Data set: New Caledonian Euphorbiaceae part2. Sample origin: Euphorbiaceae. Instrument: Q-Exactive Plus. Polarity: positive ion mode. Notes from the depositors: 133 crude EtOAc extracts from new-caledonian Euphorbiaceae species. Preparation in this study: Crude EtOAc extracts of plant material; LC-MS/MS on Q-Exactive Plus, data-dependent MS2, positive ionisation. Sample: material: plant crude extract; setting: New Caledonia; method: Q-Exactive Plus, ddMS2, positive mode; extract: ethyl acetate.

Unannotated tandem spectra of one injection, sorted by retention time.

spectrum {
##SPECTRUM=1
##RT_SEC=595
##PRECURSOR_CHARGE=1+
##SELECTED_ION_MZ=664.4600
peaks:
{551.328, 3%}
{497.272, 5%}
{496.269, 48%}
{495.266, 84%}
{441.209, 4%}
{440.207, 46%}
{439.203, 100%}
{384.144, 18%}
{383.141, 51%}
{328.080, 3%}
{327.077, 13%}
{57.071, 20%}
}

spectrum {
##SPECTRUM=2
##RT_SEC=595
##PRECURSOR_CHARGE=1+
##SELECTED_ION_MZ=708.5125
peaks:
{552.331, 9%}
{551.329, 12%}
{498.276, 5%}
{497.272, 26%}
{496.269, 76%}
{495.266, 100%}
{441.210, 11%}
{440.207, 35%}
{439.203, 55%}
{384.144, 8%}
{383.140, 15%}
{57.071, 8%}
}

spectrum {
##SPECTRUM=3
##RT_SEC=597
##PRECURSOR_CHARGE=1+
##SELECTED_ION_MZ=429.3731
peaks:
{311.296, 4%}
{219.138, 5%}
{205.122, 13%}
{191.107, 11%}
{187.112, 3%}
{177.091, 12%}
{175.112, 5%}
{166.094, 5%}
{165.091, 100%}
{164.083, 11%}
{163.112, 13%}
{149.096, 10%}
{109.102, 4%}
{95.086, 7%}
{85.102, 6%}
{83.086, 3%}
{81.070, 5%}
{71.086, 13%}
{69.071, 5%}
{57.071, 16%}
}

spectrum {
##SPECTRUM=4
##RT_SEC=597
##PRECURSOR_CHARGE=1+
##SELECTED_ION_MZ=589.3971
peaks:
{589.397, 100%}
{534.337, 8%}
{533.335, 33%}
{478.274, 10%}
{477.272, 47%}
{422.212, 5%}
{421.209, 32%}
{365.147, 6%}
{309.084, 6%}
{307.166, 2%}
{306.163, 20%}
{290.140, 2%}
{289.137, 20%}
{250.101, 10%}
{247.180, 5%}
{233.074, 5%}
{231.099, 6%}
{118.973, 1%}
{57.071, 3%}
}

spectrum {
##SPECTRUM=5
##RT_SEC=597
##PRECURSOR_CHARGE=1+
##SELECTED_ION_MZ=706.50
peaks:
{551.328, 10%}
{496.269, 17%}
{495.265, 100%}
{440.207, 8%}
{439.203, 53%}
{383.140, 12%}
{57.071, 5%}
}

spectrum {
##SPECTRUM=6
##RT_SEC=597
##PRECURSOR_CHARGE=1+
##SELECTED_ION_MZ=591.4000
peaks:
{591.397, 100%}
{535.333, 28%}
{534.337, 42%}
{533.334, 6%}
{479.270, 37%}
{478.274, 58%}
{477.271, 17%}
{423.207, 22%}
{422.211, 40%}
{421.208, 16%}
{366.149, 7%}
{308.160, 7%}
{307.166, 18%}
{306.163, 21%}
{290.140, 19%}
{289.137, 24%}
{251.104, 10%}
{250.101, 15%}
{247.181, 7%}
{233.074, 7%}
{231.098, 8%}
{57.071, 9%}
}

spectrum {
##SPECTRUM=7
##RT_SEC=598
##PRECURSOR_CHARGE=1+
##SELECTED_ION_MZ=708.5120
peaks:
{552.331, 8%}
{551.328, 9%}
{497.273, 14%}
{496.269, 64%}
{495.266, 100%}
{441.210, 6%}
{440.207, 31%}
{439.203, 51%}
{384.144, 8%}
{383.141, 13%}
{64.010, 4%}
{57.071, 7%}
}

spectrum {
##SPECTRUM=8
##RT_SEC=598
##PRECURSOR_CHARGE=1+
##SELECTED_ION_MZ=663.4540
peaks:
{551.329, 3%}
{496.269, 17%}
{495.266, 96%}
{440.207, 15%}
{439.203, 100%}
{384.144, 4%}
{383.141, 42%}
{327.077, 10%}
{57.071, 14%}
}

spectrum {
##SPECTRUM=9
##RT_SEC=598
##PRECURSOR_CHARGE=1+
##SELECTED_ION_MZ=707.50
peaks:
{552.331, 6%}
{551.328, 11%}
{497.272, 4%}
{496.269, 41%}
{495.266, 100%}
{440.207, 19%}
{439.203, 53%}
{383.140, 15%}
{63.887, 5%}
{57.070, 6%}
}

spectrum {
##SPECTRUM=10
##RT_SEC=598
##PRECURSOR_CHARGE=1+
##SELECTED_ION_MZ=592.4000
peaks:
{592.397, 100%}
{536.335, 29%}
{535.334, 50%}
{534.336, 8%}
{480.271, 35%}
{479.270, 68%}
{478.275, 13%}
{424.208, 20%}
{423.207, 49%}
{422.212, 12%}
{367.143, 10%}
{311.080, 8%}
{308.161, 14%}
{307.166, 15%}
{306.163, 18%}
{291.134, 15%}
{290.140, 16%}
{289.137, 21%}
{250.101, 12%}
{247.180, 9%}
{233.095, 9%}
{57.071, 8%}
}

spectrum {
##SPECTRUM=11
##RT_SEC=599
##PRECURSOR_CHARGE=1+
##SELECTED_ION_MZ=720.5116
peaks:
{495.265, 6%}
{311.294, 19%}
{199.169, 21%}
{59.061, 8%}
{58.066, 100%}
}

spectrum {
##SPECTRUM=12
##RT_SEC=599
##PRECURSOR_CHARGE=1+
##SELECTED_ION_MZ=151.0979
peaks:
{151.098, 100%}
{135.092, 5%}
{134.071, 12%}
{124.087, 18%}
{122.071, 5%}
{112.082, 3%}
{111.079, 76%}
{110.072, 50%}
{109.076, 16%}
{107.061, 3%}
{97.076, 5%}
{95.061, 5%}
{84.056, 8%}
{83.061, 9%}
{82.066, 6%}
{70.066, 3%}
{69.045, 13%}
{68.050, 11%}
{68.033, 7%}
{67.030, 12%}
{64.018, 4%}
{56.050, 3%}
}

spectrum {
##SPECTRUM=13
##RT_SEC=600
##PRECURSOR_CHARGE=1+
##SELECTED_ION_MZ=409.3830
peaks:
{308.808, 15%}
{271.242, 20%}
{231.210, 20%}
{205.194, 13%}
{203.180, 15%}
{177.164, 16%}
{163.148, 16%}
{149.132, 37%}
{147.117, 17%}
{137.132, 59%}
{135.117, 34%}
{133.101, 16%}
{123.117, 41%}
{121.101, 39%}
{111.117, 17%}
{109.101, 64%}
{107.086, 28%}
{97.101, 14%}
{95.086, 100%}
{83.086, 14%}
{81.070, 50%}
{69.070, 22%}
}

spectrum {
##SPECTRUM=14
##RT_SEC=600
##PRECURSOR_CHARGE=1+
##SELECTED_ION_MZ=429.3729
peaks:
{311.294, 4%}
{219.138, 4%}
{205.122, 12%}
{191.107, 11%}
{177.091, 11%}
{175.112, 5%}
{166.094, 6%}
{165.091, 100%}
{164.083, 10%}
{163.112, 13%}
{149.096, 9%}
{109.101, 4%}
{95.086, 6%}
{85.102, 7%}
{81.070, 5%}
{71.086, 12%}
{69.070, 4%}
{57.071, 14%}
}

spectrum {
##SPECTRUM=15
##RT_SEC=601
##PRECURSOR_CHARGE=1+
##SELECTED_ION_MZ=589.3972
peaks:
{589.396, 100%}
{534.337, 7%}
{533.334, 34%}
{478.274, 9%}
{477.271, 47%}
{422.212, 5%}
{421.209, 32%}
{365.147, 7%}
{309.083, 6%}
{307.166, 2%}
{306.163, 18%}
{290.139, 3%}
{289.136, 19%}
{250.101, 10%}
{247.180, 5%}
{233.074, 5%}
{231.098, 7%}
{57.070, 3%}
}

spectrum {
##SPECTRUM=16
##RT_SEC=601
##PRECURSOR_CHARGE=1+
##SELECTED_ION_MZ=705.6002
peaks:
{705.598, 100%}
{551.329, 7%}
{495.266, 57%}
{439.202, 29%}
{383.138, 6%}
{81.070, 5%}
{57.071, 3%}
}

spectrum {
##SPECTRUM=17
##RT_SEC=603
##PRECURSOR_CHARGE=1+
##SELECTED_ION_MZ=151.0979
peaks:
{151.098, 100%}
{135.092, 6%}
{134.071, 11%}
{124.087, 16%}
{123.092, 3%}
{122.071, 5%}
{112.083, 3%}
{111.079, 75%}
{110.072, 46%}
{109.076, 14%}
{97.076, 4%}
{95.061, 5%}
{93.045, 3%}
{84.056, 6%}
{83.061, 10%}
{82.066, 5%}
{81.045, 3%}
{70.066, 3%}
{69.045, 10%}
{68.050, 10%}
{68.033, 7%}
{67.030, 11%}
}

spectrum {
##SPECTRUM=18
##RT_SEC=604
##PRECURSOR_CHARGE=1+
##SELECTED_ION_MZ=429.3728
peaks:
{311.293, 3%}
{219.138, 5%}
{205.122, 12%}
{191.106, 12%}
{187.111, 3%}
{177.091, 10%}
{175.112, 5%}
{166.094, 7%}
{165.091, 100%}
{164.083, 14%}
{163.112, 13%}
{149.096, 10%}
{109.101, 4%}
{95.086, 5%}
{85.102, 7%}
{81.070, 6%}
{71.086, 13%}
{69.070, 3%}
{57.071, 16%}
}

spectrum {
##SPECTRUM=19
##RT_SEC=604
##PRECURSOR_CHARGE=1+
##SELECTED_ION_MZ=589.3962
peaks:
{589.396, 100%}
{534.339, 5%}
{533.334, 34%}
{478.273, 7%}
{477.271, 47%}
{422.211, 3%}
{421.209, 34%}
{365.147, 7%}
{309.084, 5%}
{306.163, 21%}
{290.139, 2%}
{289.137, 19%}
{250.101, 10%}
{247.180, 3%}
{233.073, 4%}
{231.098, 7%}
{57.071, 4%}
}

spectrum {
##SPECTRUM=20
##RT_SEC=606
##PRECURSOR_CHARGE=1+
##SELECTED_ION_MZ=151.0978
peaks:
{151.098, 100%}
{135.092, 6%}
{134.071, 10%}
{124.087, 17%}
{123.092, 3%}
{122.071, 4%}
{111.079, 79%}
{110.072, 51%}
{109.076, 14%}
{107.060, 3%}
{97.076, 5%}
{95.061, 4%}
{94.065, 3%}
{84.056, 8%}
{83.061, 10%}
{82.066, 5%}
{70.066, 3%}
{69.045, 13%}
{68.050, 11%}
{68.033, 8%}
{67.030, 13%}
{56.050, 4%}
}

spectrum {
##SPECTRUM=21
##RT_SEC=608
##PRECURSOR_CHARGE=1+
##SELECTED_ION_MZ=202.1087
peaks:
{202.109, 18%}
{179.093, 6%}
{175.098, 4%}
{162.089, 6%}
{161.082, 100%}
{145.101, 4%}
{134.071, 5%}
{121.064, 5%}
{120.056, 15%}
{114.956, 5%}
{93.045, 6%}
{79.030, 6%}
}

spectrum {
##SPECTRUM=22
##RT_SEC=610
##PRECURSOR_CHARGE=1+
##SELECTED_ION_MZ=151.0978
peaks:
{151.098, 100%}
{135.092, 5%}
{134.071, 11%}
{124.087, 16%}
{123.092, 4%}
{122.071, 4%}
{112.083, 3%}
{111.079, 74%}
{110.072, 48%}
{109.076, 16%}
{97.076, 5%}
{95.061, 4%}
{94.066, 3%}
{93.045, 3%}
{84.056, 8%}
{83.061, 8%}
{82.066, 5%}
{69.045, 10%}
{68.050, 10%}
{68.033, 7%}
{67.030, 13%}
{56.050, 3%}
}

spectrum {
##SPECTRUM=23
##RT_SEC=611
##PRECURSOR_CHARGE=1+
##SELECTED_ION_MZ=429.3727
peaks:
{311.294, 4%}
{219.138, 4%}
{205.122, 12%}
{201.128, 3%}
{191.107, 10%}
{177.091, 12%}
{175.111, 4%}
{166.094, 4%}
{165.091, 100%}
{164.083, 13%}
{163.112, 12%}
{149.096, 8%}
{109.102, 3%}
{95.086, 6%}
{85.102, 6%}
{81.070, 5%}
{71.086, 11%}
{69.070, 4%}
{57.071, 14%}
}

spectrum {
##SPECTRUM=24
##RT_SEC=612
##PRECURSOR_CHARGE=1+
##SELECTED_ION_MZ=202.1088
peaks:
{202.109, 19%}
{179.092, 5%}
{175.098, 4%}
{162.089, 5%}
{161.082, 100%}
{159.117, 3%}
{145.101, 4%}
{134.071, 5%}
{121.064, 5%}
{120.056, 16%}
{114.957, 4%}
{102.092, 3%}
{93.045, 6%}
{79.030, 5%}
}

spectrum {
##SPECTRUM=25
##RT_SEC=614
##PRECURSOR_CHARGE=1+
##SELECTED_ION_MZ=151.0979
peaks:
{151.098, 100%}
{135.092, 5%}
{134.071, 12%}
{124.087, 16%}
{123.092, 3%}
{122.071, 5%}
{112.083, 3%}
{111.079, 79%}
{110.072, 48%}
{109.076, 15%}
{97.076, 6%}
{95.061, 4%}
{93.045, 2%}
{84.056, 7%}
{83.061, 9%}
{82.066, 5%}
{70.066, 3%}
{69.045, 9%}
{68.050, 9%}
{68.033, 8%}
{67.030, 16%}
{56.050, 3%}
}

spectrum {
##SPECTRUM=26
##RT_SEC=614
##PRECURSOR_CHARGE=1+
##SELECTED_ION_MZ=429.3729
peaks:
{311.293, 4%}
{219.137, 4%}
{205.122, 11%}
{201.128, 4%}
{191.106, 12%}
{177.091, 11%}
{175.112, 5%}
{166.094, 5%}
{165.091, 100%}
{164.083, 12%}
{163.112, 14%}
{159.117, 3%}
{149.096, 10%}
{109.101, 4%}
{95.086, 6%}
{85.102, 7%}
{81.070, 5%}
{71.086, 12%}
{69.070, 4%}
{57.071, 15%}
}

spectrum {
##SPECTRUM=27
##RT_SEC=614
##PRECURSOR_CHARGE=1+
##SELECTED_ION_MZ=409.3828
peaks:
{409.383, 11%}
{271.242, 14%}
{231.211, 25%}
{203.180, 11%}
{177.163, 13%}
{175.148, 12%}
{163.148, 17%}
{161.133, 14%}
{149.132, 32%}
{147.117, 14%}
{137.132, 63%}
{135.117, 27%}
{133.101, 15%}
{123.117, 36%}
{121.101, 34%}
{111.117, 17%}
{109.101, 60%}
{107.086, 21%}
{95.086, 100%}
{83.086, 15%}
{81.070, 51%}
{69.070, 20%}
}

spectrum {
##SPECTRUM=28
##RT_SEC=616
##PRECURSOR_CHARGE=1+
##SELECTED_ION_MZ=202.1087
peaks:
{202.109, 20%}
{179.093, 5%}
{175.098, 4%}
{162.088, 7%}
{161.082, 100%}
{145.101, 4%}
{134.071, 5%}
{121.064, 4%}
{120.056, 17%}
{119.060, 3%}
{114.956, 4%}
{102.092, 5%}
{95.061, 3%}
{93.045, 6%}
{79.030, 5%}
}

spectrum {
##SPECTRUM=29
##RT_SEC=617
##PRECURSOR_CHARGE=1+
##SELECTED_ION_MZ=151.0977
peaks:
{151.098, 100%}
{135.092, 5%}
{134.071, 11%}
{124.087, 16%}
{123.092, 4%}
{122.071, 4%}
{111.079, 79%}
{110.083, 7%}
{110.071, 46%}
{109.076, 15%}
{97.076, 5%}
{95.061, 4%}
{94.065, 3%}
{84.056, 7%}
{83.061, 9%}
{82.065, 5%}
{69.045, 9%}
{68.050, 10%}
{68.033, 8%}
{67.030, 16%}
{58.066, 3%}
{56.050, 3%}
}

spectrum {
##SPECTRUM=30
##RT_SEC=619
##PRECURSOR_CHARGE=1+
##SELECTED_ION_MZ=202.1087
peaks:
{202.108, 16%}
{179.093, 5%}
{175.098, 4%}
{162.089, 6%}
{161.082, 100%}
{134.071, 5%}
{121.064, 4%}
{120.056, 16%}
{119.060, 4%}
{114.956, 4%}
{102.092, 4%}
{93.045, 5%}
{79.029, 4%}
}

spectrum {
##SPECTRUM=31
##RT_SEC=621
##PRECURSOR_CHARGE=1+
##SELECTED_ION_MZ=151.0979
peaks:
{151.098, 100%}
{135.092, 5%}
{134.071, 12%}
{124.087, 16%}
{123.092, 4%}
{122.071, 4%}
{111.079, 81%}
{110.071, 48%}
{109.076, 15%}
{107.060, 3%}
{97.076, 5%}
{95.061, 5%}
{84.056, 7%}
{83.061, 10%}
{82.066, 5%}
{81.045, 3%}
{69.045, 12%}
{68.050, 10%}
{68.033, 7%}
{67.030, 14%}
{59.061, 3%}
{56.050, 3%}
}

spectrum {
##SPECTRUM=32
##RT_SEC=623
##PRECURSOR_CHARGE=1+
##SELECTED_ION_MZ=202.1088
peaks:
{202.109, 14%}
{179.093, 4%}
{175.098, 4%}
{162.087, 6%}
{161.082, 100%}
{134.071, 4%}
{121.064, 5%}
{120.056, 15%}
{114.956, 3%}
{102.091, 3%}
{93.045, 6%}
{79.030, 4%}
}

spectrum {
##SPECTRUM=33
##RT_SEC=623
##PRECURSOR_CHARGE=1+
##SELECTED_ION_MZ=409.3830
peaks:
{308.807, 26%}
{259.242, 21%}
{217.194, 20%}
{203.179, 18%}
{191.179, 32%}
{189.164, 24%}
{175.148, 26%}
{163.148, 29%}
{161.133, 32%}
{149.132, 50%}
{147.117, 27%}
{137.133, 76%}
{135.117, 45%}
{133.101, 25%}
{123.117, 55%}
{121.101, 49%}
{111.117, 20%}
{109.101, 76%}
{107.086, 25%}
{95.086, 100%}
{81.070, 66%}
{69.071, 34%}
}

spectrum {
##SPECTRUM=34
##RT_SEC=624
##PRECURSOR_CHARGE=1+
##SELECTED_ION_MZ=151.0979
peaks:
{151.098, 100%}
{135.092, 6%}
{134.071, 11%}
{124.087, 16%}
{123.092, 4%}
{122.071, 4%}
{111.079, 71%}
{110.072, 51%}
{109.077, 17%}
{107.060, 3%}
{97.076, 5%}
{95.061, 4%}
{93.045, 3%}
{84.056, 8%}
{83.061, 9%}
{82.066, 6%}
{70.066, 3%}
{69.045, 14%}
{68.050, 10%}
{68.033, 8%}
{67.030, 15%}
{56.050, 4%}
}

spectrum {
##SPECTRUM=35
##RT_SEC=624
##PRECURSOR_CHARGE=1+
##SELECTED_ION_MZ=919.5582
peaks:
{651.283, 19%}
{564.270, 18%}
{563.264, 80%}
{549.248, 18%}
{545.254, 17%}
{535.263, 46%}
{531.238, 26%}
{520.281, 20%}
{519.280, 67%}
{518.230, 44%}
{515.245, 18%}
{506.268, 24%}
{505.261, 21%}
{504.250, 23%}
{503.245, 54%}
{492.248, 31%}
{491.244, 100%}
{477.271, 57%}
{475.209, 27%}
{452.219, 16%}
{448.269, 17%}
{311.294, 19%}
}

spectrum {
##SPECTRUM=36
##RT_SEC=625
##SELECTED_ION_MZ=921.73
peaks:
{565.272, 50%}
{564.268, 66%}
{563.265, 31%}
{536.278, 49%}
{535.274, 28%}
{521.286, 45%}
{520.276, 44%}
{519.231, 29%}
{518.227, 26%}
{517.402, 29%}
{508.275, 25%}
{507.273, 28%}
{506.266, 25%}
{505.258, 32%}
{504.248, 42%}
{493.251, 67%}
{492.247, 100%}
{491.243, 67%}
{479.279, 28%}
{478.274, 45%}
{476.209, 27%}
{311.294, 93%}
}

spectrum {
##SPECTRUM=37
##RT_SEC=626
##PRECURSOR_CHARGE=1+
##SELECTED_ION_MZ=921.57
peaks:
{565.274, 20%}
{564.268, 82%}
{563.265, 40%}
{536.266, 45%}
{535.275, 33%}
{520.284, 63%}
{519.276, 28%}
{519.227, 22%}
{518.228, 30%}
{507.272, 28%}
{506.264, 30%}
{505.257, 33%}
{504.249, 51%}
{503.243, 28%}
{493.252, 33%}
{492.247, 100%}
{491.243, 73%}
{478.274, 48%}
{477.262, 33%}
{476.211, 37%}
{475.208, 23%}
{311.294, 46%}
}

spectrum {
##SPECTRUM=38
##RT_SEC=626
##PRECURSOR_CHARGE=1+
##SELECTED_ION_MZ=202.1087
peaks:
{202.109, 16%}
{179.093, 6%}
{175.098, 4%}
{162.087, 6%}
{161.082, 100%}
{134.071, 4%}
{121.064, 4%}
{120.056, 17%}
{114.956, 4%}
{102.092, 3%}
{93.045, 6%}
{79.030, 5%}
}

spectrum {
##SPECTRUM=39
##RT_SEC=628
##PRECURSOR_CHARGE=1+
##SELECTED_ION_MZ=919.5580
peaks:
{651.281, 16%}
{564.269, 18%}
{563.265, 80%}
{549.249, 20%}
{535.277, 47%}
{531.238, 26%}
{520.280, 14%}
{519.279, 65%}
{518.230, 46%}
{507.277, 16%}
{506.267, 22%}
{505.263, 22%}
{504.250, 28%}
{503.245, 55%}
{492.248, 25%}
{491.244, 100%}
{477.271, 49%}
{475.210, 28%}
{460.224, 15%}
{452.221, 15%}
{448.270, 15%}
{420.231, 18%}
}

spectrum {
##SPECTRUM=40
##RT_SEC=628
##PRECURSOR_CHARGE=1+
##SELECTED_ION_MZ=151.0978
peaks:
{151.098, 100%}
{135.092, 6%}
{134.071, 11%}
{124.087, 19%}
{123.092, 3%}
{122.071, 5%}
{112.083, 3%}
{111.079, 79%}
{110.083, 6%}
{110.072, 48%}
{109.077, 13%}
{107.061, 3%}
{97.076, 5%}
{95.061, 5%}
{84.056, 8%}
{83.061, 10%}
{82.066, 5%}
{69.045, 12%}
{68.050, 10%}
{68.033, 6%}
{67.030, 12%}
{56.050, 4%}
}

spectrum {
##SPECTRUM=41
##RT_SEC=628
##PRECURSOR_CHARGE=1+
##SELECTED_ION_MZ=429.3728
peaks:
{311.294, 9%}
{219.138, 5%}
{205.122, 13%}
{191.107, 11%}
{177.091, 11%}
{175.112, 5%}
{166.094, 6%}
{165.091, 100%}
{164.083, 15%}
{163.112, 13%}
{149.096, 9%}
{109.101, 4%}
{95.086, 5%}
{85.102, 7%}
{83.086, 5%}
{81.070, 6%}
{71.086, 14%}
{69.070, 4%}
{57.071, 16%}
}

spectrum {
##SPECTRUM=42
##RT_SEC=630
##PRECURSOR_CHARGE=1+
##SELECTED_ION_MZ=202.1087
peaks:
{202.109, 17%}
{179.092, 7%}
{175.098, 4%}
{162.088, 6%}
{161.082, 100%}
{159.117, 4%}
{145.101, 4%}
{134.071, 6%}
{121.064, 4%}
{120.056, 18%}
{119.061, 3%}
{114.956, 5%}
{102.092, 4%}
{93.045, 6%}
{79.029, 5%}
}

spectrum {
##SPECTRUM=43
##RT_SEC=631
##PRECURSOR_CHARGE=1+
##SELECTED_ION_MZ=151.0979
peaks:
{151.098, 100%}
{135.092, 6%}
{134.071, 11%}
{124.087, 17%}
{123.092, 4%}
{122.072, 5%}
{111.079, 84%}
{110.072, 49%}
{109.076, 17%}
{97.076, 5%}
{95.061, 5%}
{93.045, 3%}
{84.056, 7%}
{83.061, 10%}
{82.066, 5%}
{81.045, 3%}
{69.045, 13%}
{68.050, 11%}
{68.033, 9%}
{67.030, 16%}
{64.060, 3%}
{56.050, 3%}
}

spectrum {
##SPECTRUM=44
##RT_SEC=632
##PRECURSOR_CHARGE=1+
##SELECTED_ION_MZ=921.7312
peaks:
{889.697, 10%}
{585.467, 14%}
{565.268, 14%}
{564.273, 14%}
{519.236, 22%}
{504.250, 16%}
{492.245, 19%}
{381.276, 100%}
{313.213, 25%}
{312.298, 18%}
{311.294, 59%}
{297.182, 21%}
{259.167, 17%}
{245.151, 23%}
{217.120, 9%}
{177.089, 10%}
{176.117, 22%}
{175.109, 9%}
{160.086, 19%}
{108.055, 32%}
{93.031, 10%}
{80.024, 19%}
}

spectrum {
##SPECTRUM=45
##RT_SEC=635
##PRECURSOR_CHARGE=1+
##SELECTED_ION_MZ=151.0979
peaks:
{151.098, 100%}
{135.092, 5%}
{134.071, 12%}
{124.087, 16%}
{123.092, 3%}
{122.072, 5%}
{112.083, 3%}
{111.079, 78%}
{110.072, 46%}
{109.077, 16%}
{97.076, 4%}
{95.061, 4%}
{93.045, 3%}
{84.056, 8%}
{83.061, 8%}
{82.066, 4%}
{69.045, 12%}
{68.050, 10%}
{68.033, 6%}
{67.030, 12%}
{63.931, 4%}
{56.050, 3%}
}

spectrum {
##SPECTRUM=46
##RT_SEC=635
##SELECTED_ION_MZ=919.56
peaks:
{659.285, 11%}
{591.261, 42%}
{563.266, 23%}
{560.236, 13%}
{559.234, 49%}
{549.250, 11%}
{535.246, 15%}
{532.242, 25%}
{531.239, 100%}
{518.231, 43%}
{515.244, 30%}
{513.229, 18%}
{504.252, 25%}
{503.244, 46%}
{491.243, 23%}
{485.233, 23%}
{477.262, 15%}
{476.255, 14%}
{475.212, 17%}
{460.224, 11%}
{420.231, 11%}
{311.294, 11%}
}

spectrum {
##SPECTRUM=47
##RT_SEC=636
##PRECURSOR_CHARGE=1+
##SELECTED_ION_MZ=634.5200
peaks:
{634.524, 39%}
{616.509, 33%}
{602.492, 14%}
{272.236, 14%}
{204.174, 70%}
{161.132, 14%}
{159.117, 14%}
{147.117, 20%}
{135.117, 22%}
{133.101, 22%}
{121.101, 48%}
{119.086, 25%}
{109.101, 32%}
{108.081, 15%}
{107.086, 45%}
{105.070, 25%}
{95.086, 46%}
{93.070, 44%}
{81.070, 100%}
{79.055, 18%}
{69.070, 38%}
{67.055, 19%}
}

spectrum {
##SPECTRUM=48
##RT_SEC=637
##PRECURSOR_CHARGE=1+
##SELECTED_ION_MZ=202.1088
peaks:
{202.109, 17%}
{179.093, 5%}
{175.098, 4%}
{162.087, 6%}
{161.082, 100%}
{145.101, 4%}
{134.071, 5%}
{121.064, 5%}
{120.056, 16%}
{119.060, 4%}
{114.956, 4%}
{102.092, 4%}
{93.045, 5%}
{79.030, 6%}
}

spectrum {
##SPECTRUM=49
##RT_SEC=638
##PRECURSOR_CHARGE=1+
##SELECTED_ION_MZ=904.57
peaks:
{827.539, 20%}
{826.534, 100%}
{825.531, 82%}
{810.538, 14%}
{809.534, 11%}
{559.232, 11%}
{533.254, 11%}
{532.244, 13%}
{531.239, 20%}
{519.238, 12%}
{516.248, 13%}
{515.243, 29%}
{514.234, 11%}
{504.249, 14%}
{503.244, 18%}
{492.252, 12%}
{485.234, 13%}
{474.238, 15%}
{473.234, 25%}
{461.228, 13%}
{460.223, 26%}
{459.217, 15%}
}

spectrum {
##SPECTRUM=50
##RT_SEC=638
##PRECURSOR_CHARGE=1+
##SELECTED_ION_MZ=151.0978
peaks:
{151.098, 100%}
{135.092, 5%}
{134.071, 11%}
{124.087, 16%}
{122.071, 5%}
{112.083, 3%}
{111.079, 83%}
{110.072, 48%}
{109.076, 15%}
{107.061, 3%}
{97.076, 5%}
{95.061, 5%}
{93.045, 3%}
{84.056, 7%}
{83.061, 9%}
{82.066, 5%}
{70.066, 4%}
{69.045, 12%}
{68.050, 10%}
{68.033, 7%}
{67.030, 12%}
{56.050, 3%}
}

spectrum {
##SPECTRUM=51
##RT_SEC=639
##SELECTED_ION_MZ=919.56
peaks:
{659.286, 10%}
{627.260, 6%}
{599.265, 7%}
{592.263, 9%}
{591.260, 42%}
{560.236, 11%}
{559.234, 48%}
{541.223, 7%}
{532.242, 24%}
{531.239, 100%}
{516.248, 6%}
{515.244, 26%}
{514.232, 5%}
{513.228, 15%}
{504.250, 19%}
{503.244, 33%}
{485.233, 22%}
{477.268, 7%}
{476.259, 15%}
{473.235, 3%}
{460.224, 5%}
{459.217, 6%}
}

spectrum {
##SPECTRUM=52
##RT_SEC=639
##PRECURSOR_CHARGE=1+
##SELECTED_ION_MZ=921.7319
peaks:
{921.723, 14%}
{593.266, 36%}
{592.262, 33%}
{591.260, 15%}
{561.241, 45%}
{560.237, 42%}
{559.228, 19%}
{533.245, 76%}
{532.242, 100%}
{531.239, 50%}
{517.253, 21%}
{516.245, 35%}
{515.239, 25%}
{514.230, 15%}
{505.252, 23%}
{504.247, 22%}
{486.241, 23%}
{478.267, 14%}
{477.262, 19%}
{313.214, 91%}
{311.294, 48%}
{229.120, 16%}
}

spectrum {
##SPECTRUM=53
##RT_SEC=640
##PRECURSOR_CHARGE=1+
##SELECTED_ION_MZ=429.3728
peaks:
{311.294, 10%}
{219.138, 4%}
{205.122, 13%}
{201.127, 4%}
{191.107, 11%}
{177.091, 10%}
{175.111, 4%}
{166.094, 5%}
{165.091, 100%}
{164.083, 11%}
{163.112, 14%}
{149.096, 9%}
{109.101, 4%}
{95.086, 7%}
{85.102, 7%}
{83.086, 4%}
{81.070, 7%}
{71.086, 13%}
{69.070, 5%}
{57.071, 15%}
}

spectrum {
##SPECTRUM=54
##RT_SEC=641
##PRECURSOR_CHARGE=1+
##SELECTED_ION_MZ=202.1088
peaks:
{202.109, 20%}
{179.092, 5%}
{175.098, 5%}
{162.089, 6%}
{161.082, 100%}
{145.101, 4%}
{134.071, 6%}
{121.064, 5%}
{120.056, 17%}
{114.956, 5%}
{102.092, 6%}
{95.061, 3%}
{93.045, 5%}
{79.030, 5%}
{68.050, 4%}
}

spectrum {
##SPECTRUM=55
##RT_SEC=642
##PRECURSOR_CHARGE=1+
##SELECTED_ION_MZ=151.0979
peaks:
{151.098, 100%}
{135.092, 5%}
{134.071, 11%}
{124.087, 17%}
{123.092, 3%}
{122.071, 4%}
{112.083, 3%}
{111.079, 78%}
{110.072, 51%}
{109.076, 16%}
{97.076, 5%}
{95.061, 4%}
{93.045, 3%}
{84.056, 8%}
{83.061, 8%}
{82.066, 5%}
{70.066, 3%}
{69.045, 11%}
{68.050, 10%}
{68.033, 7%}
{67.030, 13%}
{56.050, 3%}
}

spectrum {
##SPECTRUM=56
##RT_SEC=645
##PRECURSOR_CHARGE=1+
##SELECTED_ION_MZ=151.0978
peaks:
{151.098, 100%}
{135.092, 6%}
{134.071, 12%}
{124.087, 15%}
{123.092, 4%}
{122.071, 5%}
{112.083, 4%}
{111.079, 84%}
{110.072, 51%}
{109.076, 18%}
{107.060, 3%}
{97.076, 4%}
{95.061, 5%}
{93.045, 3%}
{84.056, 8%}
{83.061, 8%}
{82.066, 5%}
{69.045, 11%}
{68.050, 10%}
{68.033, 6%}
{67.030, 12%}
{56.050, 4%}
}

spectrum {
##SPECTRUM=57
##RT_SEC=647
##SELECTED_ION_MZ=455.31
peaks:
{382.801, 12%}
{364.789, 13%}
{338.805, 22%}
{337.804, 67%}
{336.804, 27%}
{327.817, 14%}
{326.814, 28%}
{320.794, 24%}
{319.794, 100%}
{318.792, 44%}
{313.215, 51%}
{310.812, 21%}
{309.809, 59%}
{308.807, 44%}
{292.806, 7%}
{291.802, 17%}
{286.816, 12%}
{285.816, 24%}
{269.821, 11%}
{245.151, 16%}
{226.893, 24%}
{208.883, 26%}
}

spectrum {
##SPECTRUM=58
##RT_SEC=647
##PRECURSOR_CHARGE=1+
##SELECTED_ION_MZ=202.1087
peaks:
{202.109, 17%}
{179.093, 6%}
{175.098, 4%}
{162.088, 7%}
{161.082, 100%}
{145.101, 3%}
{134.071, 6%}
{121.064, 5%}
{120.056, 17%}
{119.061, 3%}
{114.957, 4%}
{102.092, 4%}
{95.061, 3%}
{93.045, 6%}
{79.030, 5%}
{63.958, 6%}
}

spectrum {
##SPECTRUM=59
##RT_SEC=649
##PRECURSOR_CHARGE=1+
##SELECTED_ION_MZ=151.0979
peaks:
{151.098, 100%}
{135.092, 5%}
{134.071, 11%}
{124.087, 15%}
{123.092, 3%}
{122.072, 4%}
{112.082, 3%}
{111.079, 80%}
{110.072, 48%}
{109.076, 16%}
{97.076, 5%}
{95.061, 4%}
{94.065, 3%}
{93.045, 3%}
{84.056, 8%}
{83.061, 9%}
{82.066, 4%}
{69.045, 10%}
{68.050, 9%}
{68.033, 5%}
{67.030, 12%}
{56.050, 3%}
}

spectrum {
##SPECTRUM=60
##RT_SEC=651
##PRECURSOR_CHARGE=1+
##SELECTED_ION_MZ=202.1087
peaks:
{202.109, 15%}
{179.093, 6%}
{175.098, 4%}
{162.088, 5%}
{161.082, 100%}
{145.101, 3%}
{134.071, 5%}
{121.064, 4%}
{120.056, 15%}
{119.060, 4%}
{114.956, 4%}
{102.092, 4%}
{93.045, 5%}
{79.030, 5%}
}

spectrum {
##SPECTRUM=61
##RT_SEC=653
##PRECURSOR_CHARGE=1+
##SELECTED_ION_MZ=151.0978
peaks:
{151.098, 100%}
{135.092, 4%}
{134.071, 12%}
{124.087, 17%}
{122.071, 4%}
{112.083, 3%}
{111.079, 80%}
{110.072, 46%}
{109.076, 15%}
{97.076, 5%}
{95.061, 4%}
{93.045, 3%}
{84.056, 8%}
{83.061, 9%}
{82.066, 5%}
{70.066, 3%}
{69.045, 9%}
{68.050, 10%}
{68.033, 8%}
{67.030, 14%}
{64.011, 4%}
{58.066, 3%}
}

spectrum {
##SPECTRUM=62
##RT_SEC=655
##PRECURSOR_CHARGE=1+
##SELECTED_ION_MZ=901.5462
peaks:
{606.242, 3%}
{605.240, 13%}
{574.216, 7%}
{573.213, 29%}
{563.228, 6%}
{562.217, 4%}
{561.213, 3%}
{555.203, 9%}
{546.222, 24%}
{545.218, 100%}
{535.235, 5%}
{530.227, 5%}
{529.223, 24%}
{527.207, 5%}
{518.229, 8%}
{517.223, 24%}
{501.236, 4%}
{500.222, 5%}
{499.212, 26%}
{473.192, 4%}
{69.071, 5%}
{63.981, 6%}
}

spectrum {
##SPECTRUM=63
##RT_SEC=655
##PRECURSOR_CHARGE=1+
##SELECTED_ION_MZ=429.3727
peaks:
{311.294, 13%}
{219.138, 5%}
{205.122, 13%}
{191.107, 14%}
{187.112, 3%}
{177.091, 13%}
{175.112, 6%}
{166.094, 6%}
{165.091, 100%}
{164.083, 9%}
{163.112, 14%}
{159.118, 3%}
{149.096, 11%}
{95.086, 9%}
{85.102, 8%}
{81.070, 5%}
{71.086, 13%}
{69.070, 5%}
{57.071, 17%}
}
